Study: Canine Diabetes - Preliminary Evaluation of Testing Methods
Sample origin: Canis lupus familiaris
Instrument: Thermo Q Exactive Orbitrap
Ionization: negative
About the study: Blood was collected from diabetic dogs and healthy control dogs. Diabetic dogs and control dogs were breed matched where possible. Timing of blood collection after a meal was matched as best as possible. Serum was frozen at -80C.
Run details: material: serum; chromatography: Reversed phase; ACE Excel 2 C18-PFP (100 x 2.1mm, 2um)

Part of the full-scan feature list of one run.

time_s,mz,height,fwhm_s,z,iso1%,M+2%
374,89.0240,3.4e5,375,-,-,-
374,92.0250,2.1e5,2,-,-,-
374,132.0303,1.7e5,79,-,-,-
374,103.0147,1.6e5,99,-,-,-
374,88.9654,1.3e5,4,-,-,-
374,126.0198,9.2e4,66,-,-,-
374,84.0087,4.4e5,26,-,-,-
374,210.9723,1.1e5,4,-,-,-
374,115.0149,9.1e4,83,-,-,-
374,92.0067,2.2e5,10,-,-,-
374,157.0254,1.6e5,61,-,-,-
374,187.0360,1.1e5,45,-,-,-
375,188.9863,1.2e5,6,-,-,-
375,102.0195,1.4e5,73,-,-,-
376,92.0250,2.1e5,3,-,-,-
376,286.9843,2.1e5,5,-,-,-
376,89.0751,7.5e4,2,-,-,-
376,118.0146,2.2e5,87,-,-,-
376,217.9890,2.7e5,4,-,-,-
376,79.9567,8.5e4,5,-,-,-
377,117.0557,2.9e5,5,-,-,-
377,330.9740,1.6e5,5,1,12,-
377,246.0981,9.3e4,2,-,-,-
378,141.0194,2.9e5,3,1,6,-
378,88.9655,1.4e5,11,-,-,-
379,305.0545,1.6e5,2,1,15,28
379,315.0833,2.1e5,2,1,14,-
379,359.0729,7.7e4,2,1,17,-
379,137.0357,1.6e5,81,-,-,-
379,92.0250,2.1e5,3,1,6,-
381,368.0709,4.7e5,2,1,15,-
381,254.0782,4.3e5,2,1,12,-
381,390.0789,4.1e5,2,1,16,-
381,346.0890,2.7e5,2,1,16,-
381,412.0608,2.2e5,2,1,15,-
381,256.0939,8.9e4,2,-,-,-
381,369.1301,8.0e4,2,-,-,-
382,92.0250,2.0e5,1,-,-,-
383,159.0775,1.5e5,3,-,-,-
383,116.0717,1.4e5,3,-,-,-
383,307.9903,9.3e4,3,-,-,-
383,278.0645,1.7e5,2,1,11,8
384,92.0067,1.9e5,3,-,-,-
385,220.0649,1.2e5,2,1,18,-
386,92.0067,1.9e5,1,-,-,-
386,257.0778,8.0e4,2,-,-,-
386,92.0250,2.2e5,8,-,-,-
387,92.0066,1.9e5,2,-,-,-
388,294.0655,8.5e4,2,1,22,-
389,92.0066,2.0e5,2,-,-,-
389,246.0730,3.1e5,2,1,11,-
389,282.0497,2.4e5,2,1,8,27
389,96.0088,1.3e5,98,-,-,-
389,139.0150,1.2e5,65,-,-,-
389,144.0303,1.2e5,63,-,-,-
389,236.0564,1.0e5,3,-,-,-
389,209.0931,1.0e5,3,-,-,-
389,190.0510,6.4e5,2,1,12,-
389,84.0087,4.9e5,60,-,-,-
389,275.0652,3.6e5,3,1,14,-
389,153.0306,1.0e5,73,-,-,-
389,337.0354,1.0e5,3,1,16,-
390,173.0455,2.6e5,2,1,7,-
390,144.0455,8.2e4,4,-,-,-
391,89.0102,1.1e5,12,-,-,-
391,147.0664,8.4e4,2,-,-,-
392,131.0351,8.8e4,11,-,-,-
392,127.0150,1.5e5,248,-,-,-
393,156.0667,8.0e4,15,-,-,-
393,88.9655,9.6e4,7,-,-,-
394,283.0684,1.1e5,2,-,-,-
394,92.0066,2.1e5,4,-,-,-
394,161.0819,8.0e4,3,-,-,-
395,89.0100,9.3e4,10,-,-,-
395,303.0833,1.5e5,2,1,12,-
395,293.0545,1.4e5,2,1,13,34
396,92.0250,2.3e5,9,-,-,-
396,92.0067,2.0e5,2,-,-,-
397,188.0928,1.3e5,3,1,9,-
397,286.0909,2.1e5,2,-,-,-
397,254.0800,9.9e4,2,-,-,-
398,308.0988,1.8e5,2,1,14,-
398,169.0983,1.7e5,3,1,9,-
398,452.1677,7.8e4,2,-,-,-
398,142.0874,1.1e5,3,-,-,-
399,219.0775,1.6e5,2,1,14,-
400,98.0245,2.4e5,117,-,-,-
400,99.0197,1.7e5,76,-,-,-
400,86.0244,7.9e4,78,-,-,-
400,92.0250,2.1e5,4,-,-,-
400,92.0067,2.2e5,13,-,-,-
401,289.0864,1.1e5,5,1,19,-
401,281.0890,1.1e5,2,-,-,-
402,250.9689,9.2e4,3,-,-,-
403,143.0462,7.9e4,81,-,-,-
403,296.0999,9.1e4,2,-,-,-
404,327.0946,3.8e5,2,1,13,-
404,225.0880,3.4e5,3,1,12,-
404,365.1354,2.2e5,2,1,23,-
404,317.0656,1.5e5,2,1,11,32
